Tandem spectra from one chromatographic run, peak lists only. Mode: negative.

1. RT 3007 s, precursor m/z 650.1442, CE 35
strong (>30%): 589.369 590.295 607.305 608.305
medium (5-30%): 473.478 547.251 588.268 606.122 631.357
weak (<5%): 293.273 316.351 394.255 460.292 474.479 519.312 587.623 613.294

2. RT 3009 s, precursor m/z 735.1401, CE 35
strong (>30%): 647.180
weak (<5%): 690.690

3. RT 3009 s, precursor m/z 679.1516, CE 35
strong (>30%): 635.094 660.251
medium (5-30%): 501.332 503.357 545.408 616.943 628.414 635.770 646.319 661.486
weak (<5%): 245.994 285.052 340.119 394.182 403.310 431.183 443.205 499.234 502.151 554.113 604.376 618.535 645.457 663.391

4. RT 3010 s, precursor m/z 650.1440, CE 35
strong (>30%): 473.390 590.298 608.281
medium (5-30%): 293.090 588.279 589.253 607.388 631.425
weak (<5%): 470.144 487.256 487.883 505.090 547.204 548.124 566.134 606.443 627.825 633.367

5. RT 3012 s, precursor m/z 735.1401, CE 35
strong (>30%): 648.264
medium (5-30%): 563.065 647.340
weak (<5%): 564.357 588.316 649.257 691.366 692.371

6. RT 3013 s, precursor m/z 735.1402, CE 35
strong (>30%): 647.181
weak (<5%): 690.962

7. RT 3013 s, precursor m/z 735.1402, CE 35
strong (>30%): 559.281 563.341 648.153 649.527 691.229
medium (5-30%): 397.253 489.049 545.339 546.307 560.313 564.274 591.421 631.381 650.437 673.961 692.309 698.419 699.673 717.151 717.945 718.638
weak (<5%): 227.203 270.223 313.089 424.677 490.355 509.029 515.563 517.034 557.454 588.255 601.260 615.639 687.897 699.022 705.268

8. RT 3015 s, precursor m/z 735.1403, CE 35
strong (>30%): 473.548 559.396 563.161 564.171 648.288 649.400 691.323 717.303
medium (5-30%): 269.014 285.208 330.980 361.098 465.497 515.283 520.564 532.005 545.279 546.344 547.335 558.396 560.225 566.111 573.330 616.479 645.448 650.463 657.342 659.614 673.808 675.465 676.361 689.193 692.354 693.658 699.880 718.073

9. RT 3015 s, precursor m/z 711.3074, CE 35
strong (>30%): 667.370

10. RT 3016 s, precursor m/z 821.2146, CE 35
strong (>30%): 777.307

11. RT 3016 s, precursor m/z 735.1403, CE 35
strong (>30%): 648.165 649.118
medium (5-30%): 561.587 564.323 647.153 693.247 719.283
weak (<5%): 560.754 563.242 589.022 607.209 650.335 651.264 691.786 692.511 718.522

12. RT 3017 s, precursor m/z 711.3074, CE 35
strong (>30%): 667.320

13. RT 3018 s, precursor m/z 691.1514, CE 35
strong (>30%): 590.336
medium (5-30%): 545.244 563.258 589.302 646.227 647.185 672.837
weak (<5%): 514.201 515.460 559.279 648.166

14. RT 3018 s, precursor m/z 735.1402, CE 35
strong (>30%): 649.277
medium (5-30%): 560.539 564.402 607.431 647.019 648.033 650.790 651.414 692.327 693.235 718.298 719.375
weak (<5%): 269.960 270.934 417.210 513.149 561.436 563.453 565.129 605.413 614.069 617.557 677.391 687.659

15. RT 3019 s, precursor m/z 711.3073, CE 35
strong (>30%): 667.358

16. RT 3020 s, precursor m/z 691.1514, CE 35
strong (>30%): 590.397
medium (5-30%): 515.279 545.344 563.218 589.494 630.616 646.284 647.187 648.605
weak (<5%): 293.169 355.059 356.224 389.372 421.389 572.268 591.244 631.300 654.488 672.610

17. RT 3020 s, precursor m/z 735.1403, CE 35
strong (>30%): 649.291
medium (5-30%): 561.310 647.213 648.283 692.320 693.303 718.370
weak (<5%): 473.366 517.363 560.326 564.229 567.346 575.209 615.346 617.568 677.171 691.177 694.884 707.330 719.255 721.703

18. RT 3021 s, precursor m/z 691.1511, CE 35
strong (>30%): 589.694 590.379
medium (5-30%): 515.397 545.171 563.071 572.465 619.274 646.345 647.187 673.341
weak (<5%): 347.370 416.201 527.468 648.518 658.123 672.304

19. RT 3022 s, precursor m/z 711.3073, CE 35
strong (>30%): 535.323 536.266 579.297 649.861 651.766 668.310 669.459 679.568 693.608
medium (5-30%): 373.056 400.187 450.402 476.352 507.366 518.359 549.431 565.107 623.217 652.488 664.077 665.918 694.391

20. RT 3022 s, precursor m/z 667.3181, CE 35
strong (>30%): 491.291
medium (5-30%): 431.419 449.355 563.409 605.389 649.353
weak (<5%): 545.382 607.339 623.537

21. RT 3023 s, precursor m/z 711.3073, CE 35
strong (>30%): 517.375 534.838 535.494 536.479 650.876 668.415 693.461
medium (5-30%): 295.340 312.384 374.099 393.219 399.214 445.229 447.318 476.232 504.897 508.086 531.975 548.651 549.412 568.339 580.336 589.427 605.540 622.146 625.398 627.074 651.783 667.428 669.501 694.488
weak (<5%): 682.531

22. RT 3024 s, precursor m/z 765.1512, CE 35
strong (>30%): 417.278 519.310 619.260 679.343 721.319
medium (5-30%): 315.218 357.119 389.880 399.192 477.283 561.378 566.367 585.931 588.478 601.190 603.413 605.326 665.020 677.109 678.618 685.803 704.332 717.333 720.547 732.191 746.225 747.196
weak (<5%): 507.312 546.845 552.306 560.143 564.410 613.331 654.322 666.221 729.235

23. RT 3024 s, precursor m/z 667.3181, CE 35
strong (>30%): 491.364
medium (5-30%): 431.451 449.502 563.324 605.452 649.343
weak (<5%): 545.367 607.295 623.350

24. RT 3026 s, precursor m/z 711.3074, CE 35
strong (>30%): 493.322 535.404 549.555 651.372 652.351 668.363 669.383 693.583
medium (5-30%): 241.066 313.351 375.289 399.979 487.225 494.380 507.569 536.245 551.592 592.581 596.724 607.721 621.053 649.620 650.339 667.321 682.423 694.359 696.859 698.436

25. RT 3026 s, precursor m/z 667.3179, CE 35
strong (>30%): 491.341
medium (5-30%): 431.397 449.424 563.395 605.430 649.344
weak (<5%): 287.233 545.424 581.473 607.191 623.323

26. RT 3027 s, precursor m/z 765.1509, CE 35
strong (>30%): 417.240 619.170 677.117 679.255
medium (5-30%): 399.283 502.244 519.228 537.306 561.187 588.236 589.764 601.302 675.273 702.470 705.227 720.177 721.307 746.313 747.266
weak (<5%): 285.064 475.262 521.277 563.482 564.410 573.185 586.000 587.136 597.428 598.446 616.916 644.267 646.509 661.371 674.319 717.209 747.880

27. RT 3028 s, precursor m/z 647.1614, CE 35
strong (>30%): 588.713 589.366 607.321
medium (5-30%): 473.367 587.299 605.234 606.374 630.328 631.385
weak (<5%): 269.196 472.351 487.230 547.041

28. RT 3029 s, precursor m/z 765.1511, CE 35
strong (>30%): 417.250 619.327 677.229 679.358
medium (5-30%): 349.381 399.231 519.220 561.354 588.558 601.372 617.143 676.516 678.289 703.352 705.475 720.597 721.272 728.864 733.892 746.331 747.368
weak (<5%): 377.393 439.166 503.420 545.440 621.968 622.576 623.295 630.978 643.463 674.400 701.632 711.005 717.607 728.217 735.408

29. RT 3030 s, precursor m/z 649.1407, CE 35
strong (>30%): 589.185 607.308
medium (5-30%): 472.390 473.395 587.328 588.342 605.211 606.292 631.371
weak (<5%): 487.367 630.307

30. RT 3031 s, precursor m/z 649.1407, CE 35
strong (>30%): 473.397 631.343
medium (5-30%): 474.271 487.378 491.584 543.095 587.300 588.710 590.299 605.395 607.153 608.338 640.680
weak (<5%): 293.350 313.040 505.061 545.673 547.122 561.111 589.356 613.304 632.490

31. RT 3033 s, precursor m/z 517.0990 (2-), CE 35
strong (>30%): 269.166 337.212 355.181 399.087 471.267 473.170 489.206 498.309 499.288 502.459
medium (5-30%): 175.195 196.131 270.107 275.023 292.671 295.377 306.931 331.585 333.608 339.096 373.107 384.018 387.330 410.228 417.351 427.125 431.110 436.294 441.492 447.118 454.921 457.224 463.662 474.914 481.344 663.079

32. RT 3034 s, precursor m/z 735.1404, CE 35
strong (>30%): 310.745 508.305 640.471 646.730 647.378 649.185 716.183 717.286
medium (5-30%): 400.186 463.477 473.521 506.272 553.123 559.650 573.292 579.472 590.747 602.556 636.297 674.270 715.453 718.029

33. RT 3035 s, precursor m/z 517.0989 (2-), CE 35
strong (>30%): 269.141 431.227 473.077
medium (5-30%): 163.064 192.924 311.222 324.944 355.332 373.347 442.307 457.464 471.204 475.261 481.125 489.145 494.734 498.805 499.509
weak (<5%): 275.213 301.413 307.134 327.384 337.356 354.178 363.477 371.118 397.274 427.107 429.138 445.360 447.953 453.022 470.142 474.126 487.575

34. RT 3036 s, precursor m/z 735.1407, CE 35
strong (>30%): 327.296 395.254 517.893 558.673 603.710 647.071 689.091 699.483
medium (5-30%): 517.251

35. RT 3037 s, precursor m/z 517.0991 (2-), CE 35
strong (>30%): 269.143 473.268
medium (5-30%): 161.091 179.048 184.993 268.287 270.078 271.169 295.156 337.178 338.217 354.537 355.387 367.610 371.368 381.189 385.453 400.388 401.056 402.353 413.148 431.034 437.411 456.158 473.955 475.373 499.401
weak (<5%): 199.083 298.991 335.357 363.355 399.366 427.222 487.112 489.196 721.069

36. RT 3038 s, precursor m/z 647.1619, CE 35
strong (>30%): 587.208 605.169

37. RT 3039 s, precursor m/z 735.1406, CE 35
strong (>30%): 558.619 581.379 647.210 649.321 690.232 691.298 693.349 699.594 700.219 705.305 706.073

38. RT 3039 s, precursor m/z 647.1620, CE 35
strong (>30%): 587.203 605.155

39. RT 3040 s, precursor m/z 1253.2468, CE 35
strong (>30%): 733.448 752.429 763.877 907.382 1059.292 1076.306 1165.082 1193.340 1224.239 1234.502 1235.393

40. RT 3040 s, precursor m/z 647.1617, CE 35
strong (>30%): 587.229 605.192

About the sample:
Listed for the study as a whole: Petroselinum crispum, blank sample
Acquired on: LTQ-FT (Thermo Fisher Scientific)
Sample: tissue: shoot; treatment: greenhouse grown, 34S labeled; cultivar: Paramount
Title: LC-MS analysis of parsley
Repository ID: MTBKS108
